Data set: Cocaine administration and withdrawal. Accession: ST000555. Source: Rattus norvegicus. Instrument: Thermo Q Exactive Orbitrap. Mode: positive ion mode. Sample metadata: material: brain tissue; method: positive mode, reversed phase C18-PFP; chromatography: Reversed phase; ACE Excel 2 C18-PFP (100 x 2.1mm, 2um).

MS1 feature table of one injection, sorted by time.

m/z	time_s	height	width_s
606.2	336	2.8e5	5
656.3	338	2.7e5	7
666.4	340	6.7e6	2
671.6	340	2.5e6	2
649.2	340	8.1e5	2
690.2	340	1.7e5	3
348.1	341	3.1e5	2
353.4	341	1.8e5	2
322.2	341	2.2e5	2
327.3	341	1.7e5	2
374.1	343	1.5e6	2
734.7	343	6.2e5	2
379.4	343	6.1e5	2
736.1	343	2.3e5	3
357.2	343	1.8e5	2
353.3	343	1.7e5	2
337.2	343	1.5e5	3
348.2	344	2.6e5	2
538.2	345	2.4e5	4
743.7	346	2.2e5	2
738.4	346	9.5e5	2
378.4	346	3.6e5	2
582.2	350	1.5e5	4
414.3	352	1.7e5	2
810.5	352	1.6e5	2
716.3	352	1.6e5	5
370.9	352	1.5e5	3
632.2	353	3.2e5	8
716.4	353	1.9e5	4
637.6	353	1.6e5	4
391.1	353	1.5e5	2
381.4	354	2.0e5	3
633.3	354	1.5e5	9
388.0	354	1.5e5	2
376.1	355	6.2e5	2
198.9	357	2.0e5	3
102.2	357	3.9e5	5
161.0	357	1.8e5	24
417.4	358	5.0e5	2
811.0	359	6.4e6	2
